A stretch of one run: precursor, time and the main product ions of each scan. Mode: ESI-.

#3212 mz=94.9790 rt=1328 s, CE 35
76.9684,100
94.9789,80

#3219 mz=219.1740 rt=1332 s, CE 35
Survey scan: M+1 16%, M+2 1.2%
219.1741,100
200.9012,1

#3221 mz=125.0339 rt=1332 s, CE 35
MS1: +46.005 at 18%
125.0340,100
79.1520,50
51.5759,47
52.0253,44
50.6635,36

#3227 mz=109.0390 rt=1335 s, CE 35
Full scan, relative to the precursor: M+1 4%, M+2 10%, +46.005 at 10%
68.0126,100
91.2418,71
78.8122,63
62.8106,57
70.6638,55
56.7434,49

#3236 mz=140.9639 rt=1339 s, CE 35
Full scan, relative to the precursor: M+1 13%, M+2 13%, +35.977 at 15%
74.9921,100
75.9929,8
56.9944,4

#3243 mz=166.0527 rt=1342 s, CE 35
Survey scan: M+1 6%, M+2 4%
166.0526,100
79.9557,40
68.9941,12
122.9658,5
80.9634,4
140.9763,2

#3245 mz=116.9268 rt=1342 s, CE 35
116.9269,100
60.9915,51
73.0279,22
72.9681,19
99.9238,16
74.9922,5
99.0076,2

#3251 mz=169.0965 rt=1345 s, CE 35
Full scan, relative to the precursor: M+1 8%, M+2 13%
169.0966,100
125.0952,20
94.9910,9

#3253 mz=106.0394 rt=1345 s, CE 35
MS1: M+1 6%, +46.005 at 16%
106.0393,100
65.0129,12
76.0989,9
71.0945,9

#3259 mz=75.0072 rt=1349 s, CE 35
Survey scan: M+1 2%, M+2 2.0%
75.0071,100
72.9914,5
68.4875,2
54.8358,2

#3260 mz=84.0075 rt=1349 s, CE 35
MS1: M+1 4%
84.0076,100
65.5467,77
56.1005,66
59.5335,65
53.4694,59

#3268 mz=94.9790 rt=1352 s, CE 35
76.9684,100
94.9789,85

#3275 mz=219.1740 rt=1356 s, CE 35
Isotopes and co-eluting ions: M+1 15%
219.1741,100
78.9572,1

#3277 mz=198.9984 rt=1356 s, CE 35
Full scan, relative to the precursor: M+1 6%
128.9951,100
68.9941,23
58.9923,19
146.9861,13
154.9581,11
78.9575,7

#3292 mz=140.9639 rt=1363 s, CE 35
74.9922,100
75.9929,8
56.9941,6

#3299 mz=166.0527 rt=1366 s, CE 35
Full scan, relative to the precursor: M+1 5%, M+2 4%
166.0526,100
79.9557,35
68.9941,9
122.9658,3
80.9636,3
140.9761,2

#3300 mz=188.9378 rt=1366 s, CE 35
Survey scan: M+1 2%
188.9377,100
56.9943,59
114.9633,12
59.9837,9
92.9995,8
148.9599,5
162.9580,5
99.0407,4
171.1196,4
146.8446,4

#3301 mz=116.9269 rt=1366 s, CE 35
116.9268,100
60.9916,25
99.9240,20
73.0279,9
72.9681,9
99.0071,2
59.0122,2
74.9921,1
100.9243,1
90.9694,1

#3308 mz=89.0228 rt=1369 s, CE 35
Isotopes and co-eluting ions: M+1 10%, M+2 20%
89.0228,100
59.0123,5
73.0099,3
71.0122,3

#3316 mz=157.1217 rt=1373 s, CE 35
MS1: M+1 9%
157.1217,100
90.9697,65
134.9714,7
113.0589,7
86.0232,3
97.0636,3

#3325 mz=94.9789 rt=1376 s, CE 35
76.9684,100
94.9789,54

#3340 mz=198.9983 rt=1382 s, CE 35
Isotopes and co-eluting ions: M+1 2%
128.9951,100
68.9942,31
58.9923,20
146.9859,17
154.9588,4

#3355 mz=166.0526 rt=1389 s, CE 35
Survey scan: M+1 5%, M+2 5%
166.0526,100
79.9557,39
68.9941,9
80.9635,3

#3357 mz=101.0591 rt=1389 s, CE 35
56.9943,100
101.0591,82
60.9915,57
61.9867,4

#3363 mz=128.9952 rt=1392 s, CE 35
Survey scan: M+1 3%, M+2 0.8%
128.9951,100
58.9923,75
68.9941,63
85.0279,7

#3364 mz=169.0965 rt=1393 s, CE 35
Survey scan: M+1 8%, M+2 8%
169.0965,100
71.0122,9
125.0951,6
142.1222,5
81.9517,5
111.1425,3
56.0054,3

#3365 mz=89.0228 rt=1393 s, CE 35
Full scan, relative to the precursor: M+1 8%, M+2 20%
89.0228,100
73.0099,5
58.0651,3

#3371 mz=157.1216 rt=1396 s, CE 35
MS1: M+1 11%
157.1218,100
90.9696,11
113.0588,8
128.1589,3
72.9958,3
66.0002,2

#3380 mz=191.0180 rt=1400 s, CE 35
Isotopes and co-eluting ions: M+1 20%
87.0071,100
111.0071,95
85.0276,22
166.0528,21
57.0330,13
62.9418,9

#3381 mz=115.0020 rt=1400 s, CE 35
71.0123,100
68.9942,13
71.0486,10
115.0021,7
59.0123,6
108.0062,5

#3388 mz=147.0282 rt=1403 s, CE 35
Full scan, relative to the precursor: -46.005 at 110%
147.0276,100
59.0123,74
71.2460,44
51.6879,44

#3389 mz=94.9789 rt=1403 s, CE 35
76.9684,100
94.9789,57

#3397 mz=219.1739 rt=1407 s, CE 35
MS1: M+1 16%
219.1740,100
133.0643,1

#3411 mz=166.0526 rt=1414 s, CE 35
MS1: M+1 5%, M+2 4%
166.0526,100
79.9557,38
68.9942,7
80.9635,3

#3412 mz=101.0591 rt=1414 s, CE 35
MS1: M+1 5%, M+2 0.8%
101.0591,100
56.9942,98
60.9915,57
99.0410,4
61.9868,4

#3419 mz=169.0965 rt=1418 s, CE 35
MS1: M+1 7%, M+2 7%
169.0965,100
71.0123,8
125.0954,6
81.9517,3
124.0898,3

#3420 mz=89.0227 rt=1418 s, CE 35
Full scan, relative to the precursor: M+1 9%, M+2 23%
89.0227,100
71.0123,7
60.9915,5
59.0122,5

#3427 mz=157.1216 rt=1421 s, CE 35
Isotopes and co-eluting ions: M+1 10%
157.1216,100
113.0589,9
97.0637,3
61.9162,2
76.9423,2
53.0505,2

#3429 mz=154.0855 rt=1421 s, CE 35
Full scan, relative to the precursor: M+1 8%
154.0856,100
110.0596,9
111.0803,7
150.5892,7
114.4463,7
62.6961,6
87.6153,6
151.3619,6
86.8336,6

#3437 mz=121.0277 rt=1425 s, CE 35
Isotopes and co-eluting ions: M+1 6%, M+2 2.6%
121.0277,100
94.9914,95
93.0328,12
64.9188,8

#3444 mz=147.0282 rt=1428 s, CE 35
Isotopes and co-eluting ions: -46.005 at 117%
147.0278,100
98.1009,42
140.8983,42
82.9241,39

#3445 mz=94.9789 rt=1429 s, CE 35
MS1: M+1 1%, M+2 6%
76.9684,100
94.9789,52

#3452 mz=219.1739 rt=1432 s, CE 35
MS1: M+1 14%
219.1740,100
133.0639,1

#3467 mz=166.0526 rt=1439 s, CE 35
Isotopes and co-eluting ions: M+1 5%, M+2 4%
166.0526,100
79.9556,37
68.9941,7
80.9636,3

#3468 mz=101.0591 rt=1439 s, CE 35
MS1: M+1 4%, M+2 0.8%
101.0590,100
56.9943,79
60.9915,44
99.0410,4

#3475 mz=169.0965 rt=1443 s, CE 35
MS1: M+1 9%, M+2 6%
169.0965,100
71.0121,7
140.0697,4
125.0959,4
70.9720,3
69.9859,3

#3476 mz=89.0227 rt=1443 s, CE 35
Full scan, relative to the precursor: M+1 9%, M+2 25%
89.0227,100
73.0102,4
71.0125,4
60.9914,4

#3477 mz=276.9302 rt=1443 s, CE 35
276.9302,100
258.9186,24
265.8518,4
57.9072,3

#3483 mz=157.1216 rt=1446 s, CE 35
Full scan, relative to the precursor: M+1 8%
157.1217,100
113.0588,13
113.0957,3
145.0666,2
66.0229,2
151.9291,2

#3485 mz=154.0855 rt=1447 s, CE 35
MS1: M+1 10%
154.0855,100
55.8350,5
65.5213,5
51.4969,5
72.1316,5
65.1012,5
69.2322,4

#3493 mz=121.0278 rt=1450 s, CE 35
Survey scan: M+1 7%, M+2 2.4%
121.0278,100
94.9914,37
93.0328,20
88.0119,7

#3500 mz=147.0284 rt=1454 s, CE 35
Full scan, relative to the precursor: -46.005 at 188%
147.0272,100
59.0122,56
103.0580,54

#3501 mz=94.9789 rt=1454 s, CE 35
76.9684,100
94.9789,58

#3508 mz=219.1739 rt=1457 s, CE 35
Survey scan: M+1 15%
219.1740,100
219.0901,1
219.1143,1
219.2194,1
219.2694,1
219.2472,1

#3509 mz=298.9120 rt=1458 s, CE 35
280.9018,100
298.9125,18
214.9131,15
232.9231,11

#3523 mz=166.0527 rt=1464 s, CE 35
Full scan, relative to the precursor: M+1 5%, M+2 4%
166.0526,100
79.9557,35
68.9941,7
80.9635,3

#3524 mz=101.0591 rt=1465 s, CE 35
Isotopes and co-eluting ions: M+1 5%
101.0591,100
56.9943,69
60.9916,39
99.0410,5

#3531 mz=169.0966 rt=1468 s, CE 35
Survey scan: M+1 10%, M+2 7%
169.0965,100
125.0955,11
71.0122,9
81.9513,3
140.9820,3

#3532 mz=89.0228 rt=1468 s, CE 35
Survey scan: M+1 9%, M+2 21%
89.0227,100
71.0122,9
73.0097,7

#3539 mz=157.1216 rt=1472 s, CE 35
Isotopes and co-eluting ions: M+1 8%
157.1217,100
113.0590,10
150.9343,3

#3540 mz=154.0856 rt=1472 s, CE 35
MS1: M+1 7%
154.0858,100
110.0597,6
99.9165,5
53.9521,4

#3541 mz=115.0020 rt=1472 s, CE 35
71.0122,100
68.9941,15
115.0019,12
71.0487,10
97.0276,5

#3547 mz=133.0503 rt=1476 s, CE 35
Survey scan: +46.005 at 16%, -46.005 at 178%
133.0503,100
50.0778,5

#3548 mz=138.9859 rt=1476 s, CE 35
113.9333,100
78.9574,41
73.0277,28
73.9240,9
75.0564,9

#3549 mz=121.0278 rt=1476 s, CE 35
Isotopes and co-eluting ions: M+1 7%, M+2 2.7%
121.0279,100
94.9915,30
79.9557,9
75.0527,7

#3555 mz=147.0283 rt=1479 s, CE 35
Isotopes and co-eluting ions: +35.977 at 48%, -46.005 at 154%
147.0270,100
113.8376,63

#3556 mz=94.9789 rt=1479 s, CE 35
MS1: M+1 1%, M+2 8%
76.9684,100
94.9789,60

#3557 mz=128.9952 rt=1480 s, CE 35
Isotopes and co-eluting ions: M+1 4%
128.9951,100
58.9923,70
68.9941,60
85.0277,8
92.1162,3
85.0646,3

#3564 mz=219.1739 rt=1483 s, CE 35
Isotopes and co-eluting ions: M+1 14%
219.1741,100
219.2097,1
219.2658,1
219.0948,1
219.1154,1

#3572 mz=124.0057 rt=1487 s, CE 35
124.0063,100
79.9562,26
94.0290,24
56.9945,20

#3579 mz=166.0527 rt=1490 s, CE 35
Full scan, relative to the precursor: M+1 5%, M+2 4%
166.0526,100
79.9557,38
68.9941,8
80.9635,3

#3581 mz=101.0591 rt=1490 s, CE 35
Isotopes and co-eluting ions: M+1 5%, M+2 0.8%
101.0591,100
56.9943,77
60.9915,39
99.0408,4

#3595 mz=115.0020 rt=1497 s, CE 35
71.0122,100
71.0486,16
68.9942,11
115.0024,9
72.0156,6

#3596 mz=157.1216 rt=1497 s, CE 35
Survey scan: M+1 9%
157.1217,100
113.0589,12
69.0331,2
81.1163,2

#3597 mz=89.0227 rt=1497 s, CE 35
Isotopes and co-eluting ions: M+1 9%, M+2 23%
89.0228,100
73.0099,6
71.0123,5
56.8986,4
68.9234,3
74.9676,3
74.0652,3

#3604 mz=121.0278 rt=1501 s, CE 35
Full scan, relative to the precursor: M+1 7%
121.0277,100
94.9912,17
93.0325,15
79.9558,12
72.1060,5
62.9953,5

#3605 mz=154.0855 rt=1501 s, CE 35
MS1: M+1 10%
154.0856,100
72.5121,7
81.0941,6
86.5053,6
127.0244,6
99.1440,6
70.6799,6
92.1977,5
51.1723,4

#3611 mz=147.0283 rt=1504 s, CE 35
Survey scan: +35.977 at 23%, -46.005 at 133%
147.0279,100
91.2413,52
60.3075,49
59.7123,47

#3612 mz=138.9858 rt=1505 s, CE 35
113.9333,100
78.9575,52
73.0280,28
74.9921,15

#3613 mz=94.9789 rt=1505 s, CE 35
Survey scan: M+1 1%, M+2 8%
76.9683,100
94.9789,66

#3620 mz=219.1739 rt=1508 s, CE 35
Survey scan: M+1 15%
219.1740,100
219.0874,1
219.2112,1
219.2163,1
219.1144,1
219.2485,1
219.2718,1

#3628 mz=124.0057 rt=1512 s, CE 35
124.0055,100
79.9556,54

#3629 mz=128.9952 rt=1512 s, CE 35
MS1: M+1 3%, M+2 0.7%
128.9951,100
58.9923,75
68.9941,64
85.0278,8

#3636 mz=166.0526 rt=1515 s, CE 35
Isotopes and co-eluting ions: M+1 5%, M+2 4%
166.0525,100
79.9556,36
68.9941,7
80.9635,3

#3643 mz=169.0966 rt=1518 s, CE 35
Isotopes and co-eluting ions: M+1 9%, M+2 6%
169.0965,100
71.0121,11
125.0952,5
140.0700,3
68.0124,3
81.9512,2
82.0281,2
103.9915,2
100.9899,2

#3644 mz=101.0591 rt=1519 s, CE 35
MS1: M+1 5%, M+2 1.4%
101.0590,100
56.9942,81
60.9915,44
99.0409,4

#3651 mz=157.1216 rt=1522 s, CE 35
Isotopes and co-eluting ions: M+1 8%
157.1216,100
113.0592,16
129.0538,3
113.0954,3
98.0963,3

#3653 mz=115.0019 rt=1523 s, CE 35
60.9915,100
73.0278,84
72.9681,51
72.0074,7

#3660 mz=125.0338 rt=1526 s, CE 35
125.0336,100
86.6549,82
55.5762,66
95.0299,65
67.5374,64
67.6196,63

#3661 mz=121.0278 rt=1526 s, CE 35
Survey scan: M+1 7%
121.0278,100
94.9911,31
93.0329,14
64.0053,9

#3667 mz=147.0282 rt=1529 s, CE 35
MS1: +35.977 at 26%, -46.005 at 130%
147.0279,100
85.0280,55
54.9910,47
57.0331,43
99.8815,43
71.0905,39

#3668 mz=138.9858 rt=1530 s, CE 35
78.9574,100
113.9334,65
73.0279,20
86.8244,18
54.5959,17
62.4403,15
55.8685,15

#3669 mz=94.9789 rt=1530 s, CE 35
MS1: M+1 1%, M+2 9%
76.9684,100
94.9789,75

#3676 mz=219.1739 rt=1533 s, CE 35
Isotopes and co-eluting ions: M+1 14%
219.1740,100
219.0869,1
219.1303,1
219.1153,1
219.2499,1

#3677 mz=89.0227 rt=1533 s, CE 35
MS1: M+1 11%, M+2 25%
89.0228,100
59.0122,8
73.0097,4

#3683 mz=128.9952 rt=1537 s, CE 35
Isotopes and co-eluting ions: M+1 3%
128.9952,100
58.9923,85
68.9942,66
85.0277,7

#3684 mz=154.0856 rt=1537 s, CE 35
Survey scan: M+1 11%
154.0856,100
127.0248,9
85.0025,8
121.1180,7
84.8789,7

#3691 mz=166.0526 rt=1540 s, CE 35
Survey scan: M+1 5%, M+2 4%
166.0526,100
79.9556,37
68.9941,8
80.9634,4

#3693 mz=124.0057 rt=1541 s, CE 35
124.0057,100
79.9558,70
77.8993,51

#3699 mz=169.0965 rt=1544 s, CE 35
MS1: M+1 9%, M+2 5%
169.0965,100
71.0122,8
125.0954,8
140.0699,2
66.0331,2
56.0839,2

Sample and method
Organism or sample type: Mus musculus
MS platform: Thermo Q Exactive Orbitrap
Study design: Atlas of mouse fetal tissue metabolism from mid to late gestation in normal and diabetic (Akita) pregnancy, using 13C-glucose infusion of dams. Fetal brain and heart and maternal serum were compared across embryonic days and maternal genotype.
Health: normal pregnancy (euglycemic)
Time: embryonic day 15
Material: fetal brain
Genotype: wild type dam
Treatment: 13C-glucose infusion of dam for 3 hours
Study: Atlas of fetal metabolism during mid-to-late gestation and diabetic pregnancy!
